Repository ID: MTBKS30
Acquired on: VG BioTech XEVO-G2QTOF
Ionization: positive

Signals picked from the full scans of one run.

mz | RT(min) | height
516.268 | 7.34 | 1.1e2
153.126 | 7.35 | 3.0e2
147.930 | 7.35 | 1.6e2
81.519 | 7.35 | 1.0e2
156.989 | 7.35 | 1.5e2
355.110 | 7.35 | 1.2e2
111.522 | 7.38 | 2.9e2
110.022 | 7.38 | 1.6e2
186.958 | 7.38 | 1.0e2
184.987 | 7.38 | 4.0e2
110.019 | 7.38 | 2.7e2
169.979 | 7.40 | 1.5e2
190.954 | 7.40 | 1.3e2
188.956 | 7.40 | 1.2e2
449.113 | 7.40 | 1.4e2
147.925 | 7.40 | 1.1e2
251.143 | 7.40 | 1.3e2
90.506 | 7.41 | 3.0e2
102.036 | 7.41 | 1.5e2
169.975 | 7.42 | 1.4e2
112.519 | 7.42 | 2.1e2
223.984 | 7.42 | 1.1e2
156.988 | 7.42 | 2.3e2
245.077 | 7.42 | 1.8e2
309.212 | 7.43 | 1.1e2
149.928 | 7.43 | 1.0e2
148.062 | 7.44 | 2.0e2
223.099 | 7.44 | 1.8e2
178.061 | 7.44 | 3.2e2
154.991 | 7.44 | 1.9e2
190.959 | 7.44 | 1.3e2
113.014 | 7.44 | 1.3e2
186.961 | 7.44 | 1.3e2
449.108 | 7.45 | 1.6e2
128.951 | 7.45 | 1.2e2
261.049 | 7.46 | 1.6e2
253.215 | 7.46 | 1.2e2
188.962 | 7.46 | 1.2e2
110.021 | 7.46 | 2.4e2
131.532 | 7.46 | 1.2e2
150.027 | 7.47 | 2.6e2
139.989 | 7.47 | 2.5e2
130.049 | 7.48 | 3.2e2
110.018 | 7.48 | 2.2e2
153.129 | 7.48 | 1.5e2
537.255 | 7.49 | 1.7e2
156.990 | 7.49 | 1.5e2
223.994 | 7.50 | 1.4e2
355.097 | 7.50 | 1.2e2
269.214 | 7.50 | 1.2e2
421.268 | 7.50 | 1.1e2
113.018 | 7.50 | 1.4e2
158.004 | 7.50 | 1.2e2
141.958 | 7.50 | 1.1e2
141.980 | 7.50 | 1.1e2
200.130 | 7.51 | 1.2e2
169.979 | 7.51 | 1.7e2
182.985 | 7.51 | 1.5e2
160.098 | 7.54 | 1.6e2
128.951 | 7.54 | 1.4e2
197.151 | 7.54 | 1.2e2
131.536 | 7.54 | 1.5e2
188.958 | 7.54 | 1.1e2
251.203 | 7.55 | 1.3e2
269.208 | 7.55 | 1.0e2
186.956 | 7.55 | 2.7e2
182.961 | 7.55 | 1.0e2
355.103 | 7.55 | 2.4e2
186.982 | 7.56 | 1.9e2
102.034 | 7.57 | 1.8e2
91.508 | 7.57 | 1.1e2
158.003 | 7.58 | 1.1e2
171.141 | 7.59 | 1.7e2
190.958 | 7.59 | 1.6e2
147.932 | 7.59 | 1.5e2
110.020 | 7.59 | 3.4e2
161.130 | 7.59 | 1.0e2
355.110 | 7.60 | 1.7e2
91.499 | 7.60 | 1.5e2
186.957 | 7.60 | 1.2e2
251.205 | 7.61 | 1.8e2
130.051 | 7.61 | 1.2e2
269.216 | 7.61 | 1.4e2
141.982 | 7.61 | 1.0e2
153.129 | 7.62 | 1.5e2
139.990 | 7.63 | 2.4e2
269.210 | 7.63 | 1.6e2
241.086 | 7.63 | 1.6e2
197.153 | 7.63 | 1.4e2
130.965 | 7.63 | 1.1e2
91.504 | 7.63 | 1.0e2
110.017 | 7.63 | 1.2e2
185.157 | 7.63 | 1.0e2
165.982 | 7.63 | 1.0e2
169.977 | 7.64 | 2.1e2
163.039 | 7.64 | 3.0e2
295.224 | 7.64 | 1.9e2
160.096 | 7.64 | 1.5e2
156.989 | 7.64 | 2.0e2
167.997 | 7.64 | 1.0e2
147.927 | 7.64 | 1.0e2
281.249 | 7.65 | 1.2e2
190.956 | 7.65 | 1.7e2
251.198 | 7.66 | 1.7e2
199.168 | 7.66 | 1.3e2
188.955 | 7.66 | 1.2e2
195.996 | 7.66 | 1.0e2
130.049 | 7.66 | 1.4e2
253.214 | 7.67 | 1.4e2
153.128 | 7.67 | 1.4e2
186.981 | 7.68 | 2.1e2
139.987 | 7.68 | 2.7e2
169.977 | 7.68 | 2.0e2
269.210 | 7.68 | 1.6e2
449.106 | 7.68 | 1.4e2
355.100 | 7.71 | 1.8e2
581.185 | 7.71 | 1.3e2
1059.348 | 7.72 | 4.0e2
308.112 | 7.72 | 3.7e2
172.169 | 7.72 | 3.7e2
345.602 | 7.72 | 3.4e2
346.601 | 7.72 | 1.5e2
327.088 | 7.72 | 1.1e2
556.251 | 7.74 | 2.2e2
550.143 | 7.75 | 2.3e2
467.240 | 7.75 | 1.6e2
324.086 | 7.76 | 2.6e2
269.210 | 7.78 | 2.1e2
160.098 | 7.78 | 1.1e2
141.982 | 7.78 | 1.3e2
160.094 | 7.78 | 1.1e2
184.984 | 7.79 | 3.4e2
102.032 | 7.79 | 1.2e2
528.300 | 7.80 | 1.7e2
182.959 | 7.80 | 1.3e2
251.204 | 7.80 | 2.1e2
176.092 | 7.80 | 1.7e2
295.222 | 7.80 | 1.4e2
131.532 | 7.81 | 1.1e2
495.238 | 7.82 | 3.2e2
199.173 | 7.82 | 1.4e2
149.931 | 7.82 | 1.2e2
327.012 | 7.82 | 1.0e2
139.987 | 7.82 | 2.4e2
169.979 | 7.82 | 1.7e2
90.506 | 7.85 | 3.8e2
269.206 | 7.85 | 1.6e2
182.962 | 7.85 | 1.3e2
81.521 | 7.85 | 1.1e2
165.983 | 7.85 | 1.0e2
91.504 | 7.85 | 1.9e2
449.109 | 7.85 | 1.7e2
102.032 | 7.85 | 1.4e2
147.930 | 7.86 | 1.8e2
163.040 | 7.86 | 2.4e2
182.984 | 7.86 | 1.3e2
112.519 | 7.87 | 1.9e2
281.243 | 7.87 | 1.5e2
314.272 | 7.87 | 1.4e2
355.104 | 7.87 | 1.7e2
111.522 | 7.88 | 2.8e2
151.038 | 7.88 | 1.1e2
176.092 | 7.89 | 1.6e2
130.050 | 7.89 | 1.2e2
449.111 | 7.89 | 2.0e2
91.499 | 7.89 | 1.2e2
223.990 | 7.90 | 1.7e2
163.149 | 7.90 | 1.4e2
130.966 | 7.90 | 1.3e2
200.127 | 7.90 | 1.1e2
140.993 | 7.90 | 1.3e2
156.995 | 7.90 | 1.1e2
184.994 | 7.91 | 1.4e2
355.101 | 7.91 | 1.9e2
154.992 | 7.91 | 1.3e2
190.957 | 7.91 | 1.7e2
149.929 | 7.91 | 1.5e2
156.986 | 7.91 | 1.2e2
139.985 | 7.92 | 2.2e2
171.148 | 7.92 | 1.3e2
225.183 | 7.92 | 1.2e2
181.155 | 7.93 | 1.1e2
110.019 | 7.93 | 2.7e2
186.981 | 7.93 | 2.0e2
227.203 | 7.93 | 1.5e2
307.169 | 7.93 | 1.2e2
130.049 | 7.93 | 1.1e2
251.197 | 7.93 | 1.5e2
112.518 | 7.94 | 1.4e2
213.189 | 7.94 | 1.2e2
199.170 | 7.95 | 1.7e2
181.159 | 7.95 | 1.1e2
184.980 | 7.95 | 2.9e2
160.095 | 7.95 | 1.1e2
355.102 | 7.95 | 1.8e2
156.990 | 7.95 | 1.3e2
139.987 | 7.96 | 2.1e2
91.503 | 7.96 | 1.9e2
269.206 | 7.96 | 1.5e2
185.157 | 7.96 | 1.3e2
90.504 | 7.97 | 2.9e2
281.247 | 7.97 | 2.6e2
223.986 | 7.97 | 2.2e2
110.023 | 7.97 | 1.2e2
511.197 | 7.97 | 1.6e2
113.017 | 7.98 | 2.3e2
130.967 | 7.98 | 1.6e2
295.230 | 7.99 | 1.8e2
182.960 | 7.99 | 1.3e2
186.957 | 7.99 | 1.1e2
195.995 | 7.99 | 1.1e2
199.173 | 7.99 | 1.0e2
167.997 | 8.00 | 1.1e2
213.185 | 8.02 | 2.4e2
139.990 | 8.02 | 2.3e2
176.093 | 8.02 | 1.4e2
188.961 | 8.02 | 1.2e2
223.987 | 8.03 | 2.7e2
449.098 | 8.03 | 1.4e2
110.022 | 8.03 | 1.1e2
163.035 | 8.04 | 2.6e2
648.221 | 8.04 | 1.0e2
184.982 | 8.04 | 3.7e2
90.506 | 8.04 | 3.5e2
102.033 | 8.04 | 1.2e2
227.198 | 8.04 | 1.1e2
186.983 | 8.05 | 2.2e2
190.958 | 8.05 | 1.4e2
269.211 | 8.05 | 1.7e2
113.017 | 8.06 | 2.1e2
147.931 | 8.06 | 1.6e2
171.147 | 8.06 | 1.2e2
281.250 | 8.06 | 3.4e2
160.097 | 8.06 | 1.1e2
186.979 | 8.07 | 1.9e2
91.501 | 8.07 | 1.5e2
199.168 | 8.07 | 1.2e2
279.230 | 8.07 | 1.2e2
200.127 | 8.08 | 1.4e2
115.963 | 8.08 | 1.1e2
223.989 | 8.08 | 1.9e2
130.051 | 8.08 | 1.5e2
156.990 | 8.09 | 1.7e2
163.037 | 8.09 | 3.0e2
90.508 | 8.09 | 2.7e2
195.992 | 8.09 | 2.5e2
141.982 | 8.09 | 1.9e2
182.963 | 8.09 | 1.2e2
154.989 | 8.09 | 1.1e2
91.505 | 8.09 | 1.8e2
269.210 | 8.09 | 1.1e2
158.001 | 8.09 | 1.0e2
431.226 | 8.10 | 3.0e2
432.224 | 8.10 | 2.0e2
94.044 | 8.10 | 1.4e2
183.078 | 8.10 | 1.6e2
89.506 | 8.10 | 1.2e2
547.219 | 8.11 | 1.7e2
449.116 | 8.11 | 1.7e2
554.315 | 8.11 | 1.5e2
355.108 | 8.11 | 1.2e2
176.090 | 8.12 | 1.9e2
213.190 | 8.12 | 1.3e2
149.930 | 8.12 | 1.3e2
547.204 | 8.12 | 2.4e2
186.982 | 8.12 | 2.2e2
129.128 | 8.12 | 1.2e2
491.258 | 8.12 | 1.2e2
491.236 | 8.13 | 2.1e2
154.988 | 8.13 | 1.3e2
213.184 | 8.13 | 1.3e2
431.212 | 8.13 | 2.4e2
547.217 | 8.14 | 1.8e2
160.097 | 8.14 | 1.2e2
167.142 | 8.14 | 1.1e2
147.931 | 8.14 | 1.1e2
295.224 | 8.14 | 1.1e2
169.976 | 8.14 | 1.5e2
165.983 | 8.15 | 1.6e2
148.061 | 8.15 | 1.4e2
355.100 | 8.15 | 1.1e2
511.200 | 8.15 | 1.1e2
335.260 | 8.15 | 1.1e2
211.167 | 8.16 | 1.3e2
113.016 | 8.16 | 2.2e2
195.995 | 8.16 | 1.5e2
182.960 | 8.16 | 1.1e2
99.510 | 8.16 | 1.0e2
449.116 | 8.17 | 1.0e2
158.964 | 8.19 | 2.9e2
94.046 | 8.19 | 2.3e2
149.930 | 8.19 | 2.0e2
269.217 | 8.19 | 1.3e2
182.985 | 8.19 | 1.0e2
186.983 | 8.20 | 2.4e2
130.965 | 8.20 | 1.4e2
281.250 | 8.20 | 3.3e2
176.088 | 8.20 | 1.1e2
223.991 | 8.21 | 2.3e2
165.983 | 8.21 | 1.6e2
110.020 | 8.22 | 2.7e2
141.982 | 8.22 | 1.7e2
169.976 | 8.23 | 1.9e2
186.979 | 8.23 | 1.8e2
223.986 | 8.23 | 1.3e2
199.172 | 8.23 | 1.7e2
153.127 | 8.24 | 1.3e2
190.959 | 8.24 | 1.2e2
156.989 | 8.24 | 1.5e2
112.521 | 8.25 | 2.9e2
186.956 | 8.25 | 1.2e2
213.185 | 8.25 | 1.0e2
176.093 | 8.25 | 1.1e2
200.126 | 8.25 | 1.5e2
185.149 | 8.25 | 1.1e2
171.150 | 8.25 | 1.1e2
255.200 | 8.25 | 1.0e2
149.931 | 8.26 | 2.8e2
281.242 | 8.26 | 1.9e2
148.060 | 8.26 | 1.7e2
169.979 | 8.26 | 1.2e2
336.266 | 8.26 | 1.1e2
188.957 | 8.27 | 2.0e2
211.165 | 8.27 | 1.4e2
176.090 | 8.27 | 1.0e2
112.516 | 8.27 | 1.1e2
102.033 | 8.27 | 1.1e2
130.047 | 8.27 | 1.0e2
158.963 | 8.29 | 3.0e2
141.984 | 8.29 | 2.3e2
147.932 | 8.29 | 1.8e2
293.215 | 8.29 | 1.3e2
185.151 | 8.29 | 1.0e2
297.241 | 8.30 | 2.4e2
94.046 | 8.30 | 1.9e2
149.928 | 8.30 | 1.5e2
295.223 | 8.30 | 1.0e2
131.531 | 8.30 | 1.0e2
110.019 | 8.30 | 3.1e2
336.254 | 8.30 | 1.3e2
139.988 | 8.31 | 3.5e2
281.246 | 8.31 | 2.2e2
195.994 | 8.31 | 1.5e2
447.243 | 8.31 | 1.4e2
186.959 | 8.31 | 1.3e2
111.114 | 8.31 | 1.0e2
295.234 | 8.31 | 1.5e2
90.510 | 8.32 | 1.6e2
90.505 | 8.32 | 3.8e2
158.959 | 8.32 | 2.9e2
171.151 | 8.33 | 2.3e2
199.172 | 8.33 | 2.1e2
353.207 | 8.33 | 1.2e2
182.960 | 8.33 | 1.1e2
213.183 | 8.33 | 1.0e2
186.978 | 8.33 | 1.9e2
158.967 | 8.33 | 2.5e2
112.516 | 8.33 | 1.6e2
156.991 | 8.33 | 1.2e2
130.964 | 8.33 | 1.1e2
111.118 | 8.33 | 1.1e2
148.059 | 8.34 | 1.2e2
142.126 | 8.34 | 3.0e2
449.108 | 8.34 | 2.3e2
115.963 | 8.34 | 1.4e2
186.983 | 8.34 | 3.6e2
139.984 | 8.34 | 2.9e2
190.956 | 8.34 | 1.5e2
251.164 | 8.34 | 1.5e2
281.240 | 8.34 | 1.2e2
269.210 | 8.34 | 1.2e2
130.050 | 8.37 | 2.0e2
279.232 | 8.37 | 1.9e2
147.932 | 8.37 | 1.4e2
353.218 | 8.37 | 1.4e2
281.245 | 8.39 | 2.6e2
195.993 | 8.39 | 1.6e2
112.519 | 8.39 | 2.1e2
355.100 | 8.39 | 1.8e2
158.956 | 8.39 | 1.6e2
149.933 | 8.39 | 1.3e2
130.966 | 8.39 | 1.2e2
225.185 | 8.39 | 1.1e2
131.533 | 8.40 | 2.0e2
128.950 | 8.40 | 1.9e2
337.267 | 8.40 | 1.8e2
195.171 | 8.40 | 1.2e2
163.038 | 8.41 | 3.6e2
279.227 | 8.41 | 2.9e2
165.981 | 8.41 | 1.8e2
130.048 | 8.41 | 1.8e2
102.033 | 8.41 | 1.6e2
295.226 | 8.41 | 1.6e2
200.126 | 8.41 | 1.4e2
188.959 | 8.41 | 1.3e2
284.909 | 8.41 | 1.1e2
153.128 | 8.41 | 1.8e2
223.987 | 8.41 | 1.6e2
335.258 | 8.42 | 4.1e2
158.961 | 8.42 | 3.2e2
